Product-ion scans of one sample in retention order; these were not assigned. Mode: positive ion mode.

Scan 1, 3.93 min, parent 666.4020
strong (>30%): 648.0515 631.0619 630.0463
medium (5-30%): 649.0198 646.0702 628.0612 613.0005 612.1103 608.3126 585.9683 547.9388 546.9458 534.8937 533.8438 503.8896 501.8631 344.9107 342.8226

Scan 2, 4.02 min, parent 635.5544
strong (>30%): 618.9904 616.1378 481.9591 416.9902 390.9906 360.8965 338.0533 328.7950 313.0251 312.8461 299.0532 267.8666 266.8662
medium (5-30%): 623.4619 615.0845 384.0224 329.8653 235.8963

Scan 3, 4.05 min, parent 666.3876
strong (>30%): 647.9705 630.9138 630.0171 609.2677 608.2949 606.6469 552.1884 496.0693 344.8631
medium (5-30%): 647.3976 624.7397 510.9597 506.8031 471.8047 387.0562 356.8350 339.1779 298.1781

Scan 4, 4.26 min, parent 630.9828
strong (>30%): 326.8787 320.9496
medium (5-30%): 614.1469 611.1352 598.7410 596.0223 590.4313 475.5221 437.7353 416.6776 331.8655 331.0199 328.8204 322.0305 319.8031
weak (<5%): 613.1153 567.1786 417.0534

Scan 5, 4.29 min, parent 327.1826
strong (>30%): 158.9282
medium (5-30%): 284.9223 159.1934

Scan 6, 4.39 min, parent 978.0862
strong (>30%): 671.0609 670.1036 553.9905
medium (5-30%): 669.2291 668.1763 554.9651 551.9716 478.9550 477.9791 460.8840 459.9350 437.8323
weak (<5%): 670.3804 652.1088 572.0112 489.9624 475.9796 379.8692

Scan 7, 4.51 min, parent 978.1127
strong (>30%): 670.0942 668.1868 553.9869
medium (5-30%): 671.0286 669.1764 652.1034 551.9962 477.9743 459.9448
weak (<5%): 960.0115 673.1085 670.3770 668.5677 651.0931 650.0847 554.9380 475.9254 437.8351

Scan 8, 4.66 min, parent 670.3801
strong (>30%): 554.9586 553.9543 477.9444 459.8988
medium (5-30%): 653.1025 652.1963 571.8953 570.8945 552.9799 478.8428 475.8850 456.7906 455.7514 412.8072 382.4633 380.7991 379.8053 335.9381

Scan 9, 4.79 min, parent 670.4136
strong (>30%): 652.4302 650.0677 573.0327 554.9817 554.1039 553.9186 551.8950 477.9542 475.8341 461.0046 459.9100 245.0426
medium (5-30%): 540.1476 501.8657 380.0066 368.0114 335.8654 292.1188

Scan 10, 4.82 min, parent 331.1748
strong (>30%): 232.9299
medium (5-30%): 314.2718 288.8969 268.9908 233.8895
weak (<5%): 310.8027 300.9265

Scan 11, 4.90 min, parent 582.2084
strong (>30%): 564.0930 546.0597
medium (5-30%): 565.0873 563.0819 562.1177 547.1012 399.9510 372.0038
weak (<5%): 544.0532 521.1777 417.0179 415.9212 403.4642 400.9318 395.0236 372.9427 318.8835 316.9515

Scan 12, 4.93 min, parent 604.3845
strong (>30%): 561.0430 560.0983 439.9055
medium (5-30%): 587.1154 586.2769 585.0854 569.0223 562.1160 561.2548 560.3017 503.0533 440.9527 436.0840 396.0332 317.0217 296.9395 272.9593 271.8656

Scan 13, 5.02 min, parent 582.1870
strong (>30%): 564.1211 562.0675 546.0848 371.9910
medium (5-30%): 565.1067 563.1868 563.0151 547.0957 417.9385 414.1327 399.9601 372.9948 318.9429 316.7756 272.9923 263.9624 245.9445
weak (<5%): 536.1786

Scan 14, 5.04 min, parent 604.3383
strong (>30%): 560.1086 439.9665
medium (5-30%): 602.6469 585.0396 584.3505 584.0658 566.2000 565.8831 529.9596 518.8975 489.0530 480.9594 441.0144 436.9763 435.9926 393.9908 358.8033 316.9549

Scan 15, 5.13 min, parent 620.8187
strong (>30%): 578.1487 576.1271 454.0088
medium (5-30%): 602.0840 577.2155 520.9243 457.9877 456.9980 455.8912 452.0407 413.9702 358.9702 356.8459 340.9163 330.9612 312.9926 303.9930 297.1236

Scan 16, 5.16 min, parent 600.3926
strong (>30%): 582.1245 564.1180
medium (5-30%): 583.1201 565.0874 417.9740 413.9870 318.9189
weak (<5%): 582.6599 581.0422 580.1104 511.8859 418.9590 414.9654 389.9307 300.8985 282.0202 272.9532 264.0193

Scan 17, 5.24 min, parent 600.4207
strong (>30%): 582.1259 565.0759 564.1189
medium (5-30%): 583.1251 581.0479 580.0774 553.8671 490.0844 417.9413 414.0563 318.8963 300.8804 263.9700
weak (<5%): 582.5345 581.6808 506.9281 462.9284 320.0026

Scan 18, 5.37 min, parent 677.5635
strong (>30%): 659.2333 358.9845
medium (5-30%): 660.1777 387.9471 386.9558 340.9387 259.9612
weak (<5%): 661.1577 631.2719 622.1164 602.1965 369.0138 360.1182 357.9807 345.9304 270.0174 260.9019 208.0107

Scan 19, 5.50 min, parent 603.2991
strong (>30%): 584.1866 506.8720 313.8685 312.9194
medium (5-30%): 587.2537 583.2257 573.0847 533.9908 507.0417 492.9593 488.7448 469.8973 460.0217 439.1472 408.7738 394.9281 344.9283 220.8344

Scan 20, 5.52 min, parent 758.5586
strong (>30%): 726.0553 667.1011 666.1606
medium (5-30%): 727.0634 665.1668 635.1113 634.1104 469.0135
weak (<5%): 725.1132 724.0742 714.1786 691.4976 666.5095 664.2031 632.1113 436.8161 423.9113 259.0250

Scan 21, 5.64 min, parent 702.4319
strong (>30%): 411.9084 201.9725
medium (5-30%): 684.2151 412.9525 369.9012
weak (<5%): 685.0239 682.0677 668.9728 666.0469 665.1080 664.0942 608.1168 521.9289 490.0758 483.8030 434.7406 395.9281 243.9261

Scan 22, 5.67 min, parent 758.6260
strong (>30%): 726.0594 667.1022 666.1241 635.0760 469.0297
medium (5-30%): 741.2075 738.1992 727.0215 705.2722 643.0638 634.1511 523.1473 483.9531 466.9471 451.7433 436.8863 344.8971 258.0841

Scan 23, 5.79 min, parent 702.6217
strong (>30%): 411.8980
medium (5-30%): 412.9624 369.9426 290.9059 201.9703
weak (<5%): 684.2065 683.9986 683.4772 682.9598 682.2762 665.1885 617.9918 600.9932 493.1214 419.7408 371.0002 204.8358 202.9663

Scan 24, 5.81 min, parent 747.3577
strong (>30%): 729.2150 703.3058 602.1491 580.1105 579.0838 455.9622 430.9236 356.9169
medium (5-30%): 705.1685 704.2354 584.0262 558.1387 528.0504 456.9612 434.0439 428.9510 357.8683 285.9638

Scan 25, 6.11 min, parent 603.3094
strong (>30%): 312.9343 311.9090 310.9359
medium (5-30%): 583.2079 506.9893 408.8728 313.9587
weak (<5%): 584.2196 565.1802 559.0870 521.8657 505.8471 432.9913 415.1329 413.9812 397.0888 314.9701 296.8763

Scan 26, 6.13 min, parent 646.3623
strong (>30%): 635.0075 633.9604 627.6223 627.2742 626.0594 611.0836 603.9252 521.2891 517.7720 506.3051 501.0941 489.6808 413.0526 376.3898 358.9642 357.0355 354.8968 185.8968

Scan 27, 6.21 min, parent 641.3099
strong (>30%): 621.0961 599.1804 350.9630 265.9826
medium (5-30%): 624.1885 623.1869 622.2725 603.1288 600.1490 598.9361 514.9329 473.0482 351.8551 348.8672 333.9402 333.0229 308.9634 307.9590

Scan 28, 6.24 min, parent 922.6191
strong (>30%): 634.0638
medium (5-30%): 635.0583 633.0975 632.0680
weak (<5%): 905.3685 902.2279 734.6965 732.7696 732.4839 732.0877 731.7907 729.5242 636.0980 635.2492 630.9578 630.1100 629.1807 535.9861

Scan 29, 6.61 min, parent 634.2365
strong (>30%): 535.9165 437.8204
medium (5-30%): 616.9559 599.1461 598.0217 591.0314 570.9975 536.9078 533.9427 524.0217 516.9518 500.9652 489.8174 451.0081 438.7700 435.7556 277.7722 265.0220

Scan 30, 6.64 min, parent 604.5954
strong (>30%): 588.1299 587.3326 586.9704 586.2410 584.3070 569.0964 568.2384 506.9745 479.0185 477.9651 422.1474 408.8323 394.0384 378.9286 312.9124
medium (5-30%): 584.0260 343.7407 296.8806

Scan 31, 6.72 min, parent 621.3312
strong (>30%): 330.8959
medium (5-30%): 604.1418 603.1177 602.0685 579.0872 577.1785 577.0279 530.8343 490.8365 471.0885 453.0808 450.8036 331.9103 328.8043 313.9075 312.9280 268.9672 232.9651

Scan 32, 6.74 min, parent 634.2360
strong (>30%): 535.9329 533.8867 437.7610
medium (5-30%): 632.0846 620.9651 619.0936 616.0122 604.0194 585.9590 536.9673 534.9639 467.0228 422.7717 406.0845 396.8711 362.9525 362.3628 276.7705

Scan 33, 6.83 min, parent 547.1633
strong (>30%): 385.0541
medium (5-30%): 434.8795 386.0868 367.1202
weak (<5%): 529.0192 528.0645 457.1795 435.8216 432.8551 368.0833 349.0425 339.0296 337.0595 312.9375 310.0848 234.9724 231.1498 214.9920

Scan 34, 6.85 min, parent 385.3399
strong (>30%): 367.0483 349.0901
medium (5-30%): 367.9855 350.1294 340.1790 339.0413 331.0804 321.0073 311.1674 239.0533 231.0265 215.0025 202.9479 165.1690 163.0821 151.0530 148.9954 132.0219

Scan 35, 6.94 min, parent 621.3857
strong (>30%): 330.9258 312.9386
medium (5-30%): 603.1696 578.1239 331.9492 232.9032
weak (<5%): 605.0557 604.0988 601.2314 577.1548 575.1218 484.9596 478.8789 408.9594 329.9240 328.9102 313.8937 287.0056

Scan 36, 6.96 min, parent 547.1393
strong (>30%): 434.9149 432.7833 384.9893
medium (5-30%): 528.1797 512.9283 494.0219 435.8965 433.9736 393.0256 386.7785 386.0531 379.9280 349.1781 347.0219 296.1169 256.8965 240.0216 181.0219

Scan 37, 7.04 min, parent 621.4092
strong (>30%): 603.1709 330.9210 313.0013
medium (5-30%): 604.2504 602.1376 601.9622 601.1044 585.0561 584.1652 564.0217 541.2410 500.2096 470.9282 437.2724 332.9149 332.0349 328.8560 313.9549

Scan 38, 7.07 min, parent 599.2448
strong (>30%): 583.0837 581.1175 580.1622 579.0879 411.0159
medium (5-30%): 541.2098 530.9911 441.9908 431.1928 403.0923 387.0634 374.6781 330.9019 321.9907 308.9277 307.9591 290.8298 272.9836

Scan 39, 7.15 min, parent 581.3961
strong (>30%): 578.9479 564.0812 563.0648 562.0917 481.0219 471.8968 439.1470 413.0433 370.0659 299.0228 290.9006 283.8694
medium (5-30%): 483.9120 414.1778 376.9480 255.0842 211.8030 161.1156

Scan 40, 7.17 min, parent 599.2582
strong (>30%): 582.1541 581.1293 579.0414 563.0068 308.8903 290.9869
medium (5-30%): 539.0216 485.9312 429.0174 413.0281 399.9904 336.1808 335.0602 309.0445 306.8342 289.9279 286.1468 248.7701

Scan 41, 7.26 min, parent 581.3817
strong (>30%): 564.1210 563.0825 413.0037 394.9981 366.9837
medium (5-30%): 562.0287 546.1670 545.0981 535.0532 483.0255 414.0786 385.9004 376.9585 369.0283 356.9385 348.9787 328.9373 279.9664

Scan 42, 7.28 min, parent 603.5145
strong (>30%): 586.3374 585.0424 584.1670 583.0238 568.2336 560.2203 559.1554 435.0505 422.1754 312.9250 310.9934
medium (5-30%): 586.1132 506.9986 434.0108 402.1153 394.0544 390.9528 250.7179

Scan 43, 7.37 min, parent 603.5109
strong (>30%): 586.1216 584.1125 583.3347 558.9941 555.1510 434.9589 433.1181 408.4598 393.0844 327.9600 312.9284 312.0559 310.9378 295.8344 284.7719
medium (5-30%): 566.9905 408.9906 305.0847

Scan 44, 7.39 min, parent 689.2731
strong (>30%): 682.8773 670.2268 669.1406 652.2063 651.2122 646.3657 644.1677 642.1086 625.1586 591.8568 575.1161 532.1484 519.8906 496.8371 494.0843 476.0531 288.7717 273.0814

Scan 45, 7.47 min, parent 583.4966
strong (>30%): 293.0386 290.9398
medium (5-30%): 565.1842 547.1880 529.1527 415.1072 397.0788 379.1510 314.9287 294.1202 275.1025 272.9451 192.8932
weak (<5%): 566.2010 548.2195 547.9996 451.0162 256.9536

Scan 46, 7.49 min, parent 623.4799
strong (>30%): 605.2083 315.0403 312.9261
medium (5-30%): 606.2384 603.2225 561.2676 373.1108 316.0719 313.9525
weak (<5%): 585.0533 579.4103 555.2725 506.9597 504.9283 419.9903 394.9594 331.0233 317.1463

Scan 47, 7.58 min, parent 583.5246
strong (>30%): 565.2192 293.0887
medium (5-30%): 566.3154 548.1791 547.1364 415.0615 397.0951 379.1014 315.0056 294.0854 291.9409 291.0074 276.0605 275.0399 271.1440 250.9210 239.1418 194.9049

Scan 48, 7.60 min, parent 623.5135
strong (>30%): 605.1782 315.0280
medium (5-30%): 607.2463 606.2648 604.3223 604.0471 603.2281 579.2244 334.9304 334.0706 315.9918 312.9061 310.9670 299.7441
weak (<5%): 587.2218 577.2406 507.1468 336.0748

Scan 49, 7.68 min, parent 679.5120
strong (>30%): 659.2335 643.2009 642.2819
medium (5-30%): 663.9745 661.2141 660.3029 644.2242 643.3641 635.2214 631.0968 530.0531 387.1482 385.0225 366.9556 365.7720 364.9289 348.9548 347.9056

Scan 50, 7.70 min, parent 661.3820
strong (>30%): 644.3508 643.1639 642.3575 642.1490 641.2553 434.7743 385.1273 379.1019 351.0778
medium (5-30%): 626.2719 617.2802 560.3344 478.1469 477.1868 476.1994 458.1561 421.0533 271.8968

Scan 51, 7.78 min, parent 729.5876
strong (>30%): 661.1859 593.1088 480.0401 411.9694 381.0350
medium (5-30%): 711.2339 662.2250 661.3322 594.1332 412.9509 409.9737 409.0000 382.0728 342.0713 340.9044 321.0643 314.0466 313.0032

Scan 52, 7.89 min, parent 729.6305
strong (>30%): 711.1121 709.1542 661.2005 439.9003 415.9457 412.0103 408.9559
medium (5-30%): 709.3281 701.1682 693.2592 676.1782 605.2718 598.1781 548.1157 420.0218 414.8422 398.1159 381.1086

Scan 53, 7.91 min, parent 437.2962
strong (>30%): 302.9385
medium (5-30%): 418.0750 415.3349 410.8034 404.0842 399.3409 399.1477 345.9902 337.8966 336.8968 309.1482 303.9045 289.1154 272.8030 262.9590 183.0214
weak (<5%): 307.8655 157.0827

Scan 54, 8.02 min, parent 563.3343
strong (>30%): 545.0955 492.9805 474.9933 370.9505
medium (5-30%): 546.0974 527.0104 494.0225 475.9209 423.9219 422.8982 372.0230 353.1883 352.9069 274.9463 272.9238 248.9845 247.0181
weak (<5%): 347.1512

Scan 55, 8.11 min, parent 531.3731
strong (>30%): 410.9719 397.0132 306.9081 235.0418
medium (5-30%): 411.9755 398.0490 396.7809 317.1154 276.8625 260.8097 242.9267 237.0564 228.9799 220.0169
weak (<5%): 278.9964 252.9905 204.9099 199.1154

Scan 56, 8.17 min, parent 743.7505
strong (>30%): 423.0186
medium (5-30%): 675.2652 512.1939 424.0175 395.0520 355.0149 219.9982
weak (<5%): 725.3602 676.2598 607.0502 513.0285 494.1081 444.0889 396.1016 355.9509 336.1628 326.9412 320.9459

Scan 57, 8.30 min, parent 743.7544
strong (>30%): 422.9873
medium (5-30%): 726.3557 675.2337 565.0931 512.1322 494.1272 423.9821 396.0369 395.0720 354.9585 327.0806 219.9749
weak (<5%): 725.2903 724.1160 676.2332 347.8411 320.9743 262.9572

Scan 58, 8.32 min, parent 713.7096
strong (>30%): 392.9857
medium (5-30%): 645.2138 483.1704 482.0779 393.9943 365.0559 324.9715 318.1739
weak (<5%): 695.3629 693.3637 646.1539 644.5557 611.9631 463.9208 399.0377 395.9137 326.0530 306.0827

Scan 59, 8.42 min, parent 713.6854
strong (>30%): 695.1017 482.1233 393.9565 392.9719
medium (5-30%): 696.2537 695.5543 667.2343 645.3084 645.0261 634.0540 601.3968 596.0221 515.1079 483.0260 393.4571 365.0128 325.0046 322.9910

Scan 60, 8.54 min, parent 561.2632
strong (>30%): 330.9238 329.9146 328.9197 313.0040 301.9129 215.8935 187.9185
medium (5-30%): 542.3203 517.2688 459.9195 456.9585 442.8481 398.9324 302.9229 300.9012 260.8829 232.8465 216.8214

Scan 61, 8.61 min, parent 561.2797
strong (>30%): 543.2512 542.2452 515.1154 457.8989 448.9594 443.0159 433.1469 428.0609 398.8434 344.8034 329.9023 328.9495 312.8700 309.9904 188.0862
medium (5-30%): 327.6779 326.9281 302.9446

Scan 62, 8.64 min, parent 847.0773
strong (>30%): 829.2930 828.2572 827.4531 827.2640 815.2563 814.2357 813.1707 809.3405 796.1833 782.1817 768.0797 767.2574 766.9428 521.0967 520.0891 519.0381 517.9601 501.0030

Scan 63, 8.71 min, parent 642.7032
strong (>30%): 349.0382 347.9023 317.0477
medium (5-30%): 365.9845 345.9412 331.9730 330.9448 329.9915
weak (<5%): 624.2211 513.1091 366.6505 346.8561 327.9618 297.6807 267.9650 262.8578 236.8403 235.9247

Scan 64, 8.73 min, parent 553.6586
strong (>30%): 536.3821 535.2899 518.2991 517.3325 399.1730
medium (5-30%): 535.8372 499.3697 479.3340 452.0853 439.2068 433.0880 367.0338 363.2034 349.0052 337.0145 321.1504 277.1080 168.8967

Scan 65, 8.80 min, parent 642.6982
strong (>30%): 349.0591 317.0609
medium (5-30%): 347.9382 331.9828 328.9460
weak (<5%): 624.2093 623.2646 623.0126 622.1392 606.2081 590.3084 579.0354 466.3972 430.4279 349.9425 332.8668 329.9020 314.1570

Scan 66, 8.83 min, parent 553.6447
strong (>30%): 536.5779 535.1940 517.1957 471.0223 424.0531 418.9333 344.0265 341.9597 271.1473 245.0397 200.2091
medium (5-30%): 536.2774 535.7723 527.1790 508.9280 433.2412 309.1093 151.9280

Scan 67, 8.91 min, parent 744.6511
strong (>30%): 726.2237 725.1991 724.2274 710.3751 709.3286 672.4282 422.9449 418.8928 405.9427
medium (5-30%): 711.2356 698.1509 675.2242 653.1158 641.3029 613.0184 530.9982 432.8984 347.0130

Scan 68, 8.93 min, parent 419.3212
strong (>30%): 381.0215 374.0221 315.1467 268.9757 231.9281
medium (5-30%): 358.8336 355.8035 293.8340 269.9278 189.0220
weak (<5%): 278.1105 274.8306

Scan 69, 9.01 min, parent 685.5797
strong (>30%): 668.2182 667.2720 649.2736
medium (5-30%): 666.6850 665.0167 650.1426 647.2997 640.1810 639.1363 621.1680 533.0968 532.0099 531.0073 499.0085 453.0596 444.2727 411.0237 305.0367

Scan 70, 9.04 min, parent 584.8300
strong (>30%): 567.2008 415.1644 357.1969 293.0664
medium (5-30%): 565.9938 565.0312 551.9979 549.1004 548.2407 536.6822 522.9905 520.2278 397.9415 397.1584 300.8789 277.1281 272.9894 199.1469

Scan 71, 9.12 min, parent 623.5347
strong (>30%): 569.0966 495.1579 422.9801 368.9586
medium (5-30%): 621.4175 606.3519 605.1134 604.2042 551.2856 477.1085 442.0285 440.9597 416.9786 404.9594 334.9598 331.9793 330.8726 299.7095

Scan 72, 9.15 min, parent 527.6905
strong (>30%): 511.0889 510.1534 483.2737 483.0275 471.1792 438.9722 427.1325 410.0876 383.2420 380.8863 378.9592 371.0067 365.0999 320.9755 276.9931
medium (5-30%): 411.0217 393.1454 321.9594

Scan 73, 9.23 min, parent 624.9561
strong (>30%): 335.0517 312.9407
medium (5-30%): 606.2982 422.9833 336.0765 317.0171 313.9160
weak (<5%): 608.3398 607.3124 605.2314 593.1172 590.6473 589.6157 577.1193 570.2092 495.0844 349.1762 328.9493

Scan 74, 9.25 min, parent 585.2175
strong (>30%): 295.0179 290.9235 277.0932
medium (5-30%): 568.1916 567.1604 549.1859 427.0456 408.9628 399.2102 308.9006 293.0415 259.0448 241.0537 202.9486 194.8830 188.9672 181.0783 166.9422

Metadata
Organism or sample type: Fungi
Mass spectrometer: amaZon X
Preparation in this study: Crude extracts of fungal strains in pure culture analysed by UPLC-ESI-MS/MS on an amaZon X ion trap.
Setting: root endosphere isolate
Method: UPLC-ESI-MS/MS, amaZon X
Material: crude extract of pure fungal culture
Title: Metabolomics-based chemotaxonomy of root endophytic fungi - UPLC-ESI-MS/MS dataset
